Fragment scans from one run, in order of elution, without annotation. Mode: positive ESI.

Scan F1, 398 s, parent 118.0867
strong (>30%): 118.0860
medium (5-30%): 118.0570
weak (<5%): 118.1217

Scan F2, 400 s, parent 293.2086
strong (>30%): 293.2109
medium (5-30%): 275.2299 138.0968 258.2203 291.2224 231.1205

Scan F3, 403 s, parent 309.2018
strong (>30%): 309.2041
medium (5-30%): 250.2163 107.9633 233.2310 249.1712 217.1371 211.1340 181.1430 275.2280 306.0354
weak (<5%): 248.0709

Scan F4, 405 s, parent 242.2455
strong (>30%): 242.2448
medium (5-30%): 205.1976 113.1365 226.1468 183.1297
weak (<5%): 225.1179

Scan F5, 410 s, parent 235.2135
strong (>30%): 235.2136
medium (5-30%): 207.0850 231.9939 166.0632
weak (<5%): 123.0859

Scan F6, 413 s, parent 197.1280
strong (>30%): 197.1243
medium (5-30%): 169.1313 91.0553 181.1070 139.0405 190.9866
weak (<5%): 191.9912

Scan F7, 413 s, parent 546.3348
strong (>30%): 487.2982 375.1718 263.0446 488.2944
medium (5-30%): 431.2380 319.1020 487.2231 320.1175 264.0511 376.1774 227.1232 432.2305 162.0417 147.0892 428.1402 416.0068 338.9845 431.1198 509.2628 243.9664 234.0852 262.9574
weak (<5%): 264.0239 488.3860 230.9614 376.4488 525.3504 309.8661 490.5667 505.1985 509.0993 416.1698 460.4048 374.9431 509.2397 546.3268

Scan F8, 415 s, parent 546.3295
strong (>30%): 487.2963 375.1675 263.0428 319.1058 431.2314
medium (5-30%): 320.1078 488.3021 432.2311 376.1707 489.3019 433.2401 243.0592 431.1658 425.2208 392.1678 246.1080
weak (<5%): 360.9161 323.2421 485.5853 376.1360 268.8728 264.0772 499.1144 337.1193 443.1415 264.0524 504.0770 528.3287 509.2788 229.0983 489.6989 491.5003

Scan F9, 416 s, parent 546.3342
strong (>30%): 487.2980 375.1678 488.3008
medium (5-30%): 319.1141 431.2285 263.0431 320.1171 376.1866 376.1458 319.0168 243.1228 510.3548 177.0905 377.1790 448.9349 487.1194 400.8534 262.9594 487.1810 343.2131 263.0090 359.0167 176.0741 283.0255
weak (<5%): 367.2154 432.1767 431.1307 321.1122 487.3658 466.3003 489.3434

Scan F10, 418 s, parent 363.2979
strong (>30%): 363.2971 345.2899
medium (5-30%): 346.2823 349.2882 123.0967 303.0583 346.3004 233.2221 359.2455 361.2585 317.2962 345.2332 361.1661 175.0343 244.0152
weak (<5%): 356.3646

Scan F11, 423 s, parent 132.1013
strong (>30%): 132.0995 86.0987
medium (5-30%): 86.0854

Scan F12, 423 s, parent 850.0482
strong (>30%): 807.9993 850.0560
medium (5-30%): 675.9767 809.0062 320.9108 675.8185 807.9108 431.9536 722.9624 733.7457 808.8872 655.9218 656.0032 165.9430 523.9695 809.2598 299.6756 319.9464 696.9897 173.8728 234.9642 602.8467 307.0574 675.8633 807.8734 336.1026 340.9466 444.8471 339.9390 469.9814 318.9184 431.7784 696.0043 847.2848 556.5484 236.9722

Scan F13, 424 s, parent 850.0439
strong (>30%): 808.0037 850.0457 809.0016
medium (5-30%): 299.9330 329.9041 677.0198 319.9303 655.9673 675.9262 676.9895 358.9423 431.9545 227.9250 246.9222 679.7814 234.9620 396.1387 807.7429 226.7581 197.9938 233.1302 319.0066 238.9884 435.0377 156.0063 583.9713 472.9259 808.9356 315.0627 451.9054 500.3043 847.5287 261.1605 340.9153 471.9595 675.9929

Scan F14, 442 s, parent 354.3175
strong (>30%): 331.3040 354.3185
medium (5-30%): 332.2943 314.1969 101.0735 115.0633 349.3126 123.1132 313.2958 263.7204 165.0985 336.3103 117.0734 337.3156 314.2937 255.0799 270.9986 230.1362 255.7899

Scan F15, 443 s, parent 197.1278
strong (>30%): 197.1308
medium (5-30%): 169.1342 141.1382 155.0790

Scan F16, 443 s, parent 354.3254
strong (>30%): 331.3042 212.2054 332.3095 95.0024 166.1230 331.2630 168.0302 337.3135 320.2725 267.2277 307.1568 336.3250 263.2431 319.2633 147.0511 161.1349 99.0852 111.0835 337.3382 191.1755 193.1045
medium (5-30%): 313.2601 319.2983 188.9723 349.3064 103.0612 147.0772 314.7782 335.2319 221.1828 348.8784 352.2813 228.1996 235.2028 165.1273 218.1575

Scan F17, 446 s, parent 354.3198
strong (>30%): 331.2990
medium (5-30%): 99.0647 97.0687 310.2583 211.2218 99.0443 227.1883 331.2575 216.9312 244.2140 332.3104 336.3005 342.1868 150.9993
weak (<5%): 331.3946

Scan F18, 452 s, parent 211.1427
strong (>30%): 211.1406
medium (5-30%): 169.0845 170.0828

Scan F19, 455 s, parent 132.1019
strong (>30%): 132.0980 86.0968
medium (5-30%): 121.9611 87.0446

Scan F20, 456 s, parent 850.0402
strong (>30%): 807.9945 850.0417
medium (5-30%): 543.9650 541.9803 325.1433 342.9540 360.8285 253.9810 191.1229 232.9139 294.0654 583.8931 808.9787 809.0182 383.9438 362.8336 481.9812 236.9941 247.9317 528.9210 563.8941 654.0876
weak (<5%): 431.9533 627.9209 675.9937 810.0165 97.9797 638.8455 348.9682 248.1596 813.7040 816.6188

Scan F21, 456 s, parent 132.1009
strong (>30%): 132.0989
medium (5-30%): 86.0938 87.0987 103.9576 121.9668

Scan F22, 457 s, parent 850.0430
strong (>30%): 808.0089 850.0497
medium (5-30%): 675.9996 228.9032 107.9695 234.9603 515.9709 807.8487 233.1180 446.2204 456.9314 808.9395 323.2499 807.9133 451.9433 355.9546 242.8369 249.8913 155.0002 809.0352 810.0207 297.9373 655.9880 237.0059 357.9265 501.5635 294.9979 675.9629 359.8266 431.9470 428.1332 626.8128 348.9573 591.1044 337.9520 611.1073

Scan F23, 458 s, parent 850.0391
strong (>30%): 808.0056
medium (5-30%): 413.1128 453.8475 278.9219 809.0055 655.9708 504.6884 267.0783 297.9409 319.9383 635.9830 175.9677 675.9796 331.8935 807.8676 267.9435 258.9642 720.8112 379.2375 497.9085 242.8453 248.9124 807.8164 299.9287 480.9153 479.3727 390.0453 431.9514 359.9461 847.9646 752.2281 677.1738 563.9850
weak (<5%): 789.9878

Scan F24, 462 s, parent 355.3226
strong (>30%): 331.3023 332.3101
medium (5-30%): 353.2703 355.3206 213.9999 299.1367 313.2834 331.2711 353.2413 137.1279 99.0609 132.0882 332.2691 292.3234 95.0180 349.3061 336.0989 296.2767

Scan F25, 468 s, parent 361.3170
strong (>30%): 361.3168
medium (5-30%): 95.0878 342.3026 162.9150 267.2649 219.1081 341.3245 267.2190 195.0374 83.0838 293.9985 175.0341
weak (<5%): 184.8775

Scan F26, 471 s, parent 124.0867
strong (>30%): 124.0870 123.9692
medium (5-30%): 123.0876 124.0159 124.1646

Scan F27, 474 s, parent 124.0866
strong (>30%): 124.0882 123.0913
weak (<5%): 123.6950

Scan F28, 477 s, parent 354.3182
strong (>30%): 331.2971 332.3157
medium (5-30%): 354.3152 97.0485 307.1526 181.0629 313.3166 332.2114 240.0641 350.3233 111.0446 276.9095 117.0726

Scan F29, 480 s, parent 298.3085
strong (>30%): 257.2326 111.0529 138.9014 103.0764 188.0468 256.2682
medium (5-30%): 239.2323 255.1281 257.1525 296.2606

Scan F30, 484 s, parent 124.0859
strong (>30%): 124.0867
medium (5-30%): 123.9587 124.0611
weak (<5%): 124.1327

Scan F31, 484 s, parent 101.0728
strong (>30%): 101.0762
medium (5-30%): 89.0014

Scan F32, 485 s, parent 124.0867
strong (>30%): 124.0868
medium (5-30%): 123.0923 124.0368 123.0781
weak (<5%): 124.0632 124.1577

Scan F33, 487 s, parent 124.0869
strong (>30%): 124.0857
medium (5-30%): 123.0936 123.9655 124.0549 124.1075

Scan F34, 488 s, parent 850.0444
strong (>30%): 808.0016 850.0530
medium (5-30%): 809.0171 563.9582 675.9823 359.9391 80.9523 543.9733 286.0039 246.9258 636.9232 451.9564 655.9830 807.8483 264.0892 470.9666 693.9608 299.9257 309.1598 432.9443 273.9194 678.9836 510.1978 208.0915 247.9371 303.9585 360.7531 583.9470 653.5132 612.7097 357.9106 564.5563 346.7237 442.7211
weak (<5%): 256.9588 256.9732

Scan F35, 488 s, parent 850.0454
strong (>30%): 807.9996
medium (5-30%): 850.0547 452.9260 359.9387 451.9539 543.8897 563.9814 220.9692 808.9810 808.8610 583.9622 238.9621 299.9257 120.1484 319.9342 286.0599 343.7773 408.9613 248.9218 471.9721 228.9035 358.9767 693.5928 355.0410 481.9215 791.9712 268.9359 292.9220 383.1323 807.6832 431.9475 807.9034 805.5051 635.9264 411.9270 676.0148

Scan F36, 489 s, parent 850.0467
strong (>30%): 808.0001 850.0400
medium (5-30%): 808.9847 807.8495 563.9734 175.9420 255.0128 299.9242 675.9757 471.9359 435.3274 297.9182 320.9265 210.9194 342.9291 328.9704 246.9224 679.2353 428.9408 432.9420 321.9378 376.9787 438.8251 339.9353 802.4586 227.9190 284.8607 371.9531 676.9850 299.8177 675.9214
weak (<5%): 177.0178 451.9521 243.8897 497.1892 592.8655

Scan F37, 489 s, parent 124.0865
strong (>30%): 124.0890
medium (5-30%): 124.0675 124.0390 123.0905
weak (<5%): 124.1237

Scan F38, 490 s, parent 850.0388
strong (>30%): 807.9885
medium (5-30%): 543.9609 386.7827 258.9217 365.1436 177.9810 808.9971 583.9797 215.0150 436.9463 675.9805 391.9160 299.9235 761.3418 848.3090 319.9271 527.5781 563.9484 809.9919 241.9395 348.9746 807.8419 248.9003 810.0331 810.2212 790.9106 269.9285 284.7939 696.9202 317.9470 369.7821 563.9957 472.9335 473.9636 237.0965 441.9827

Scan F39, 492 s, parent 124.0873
strong (>30%): 124.0869
medium (5-30%): 123.1032
weak (<5%): 124.1287

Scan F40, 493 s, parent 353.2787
strong (>30%): 331.3012
medium (5-30%): 350.2597 231.1463 222.0570 313.2851 351.1604 161.0914 179.0708 349.3029

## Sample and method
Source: Staphylococcus saprophyticus
MS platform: maXis
Material: bacterial culture supernatant extract
Extract: methanol
Medium: Tryptic Soy Broth
Setting: healthy human skin isolate
Data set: Staphylococcus healthy skin isolates
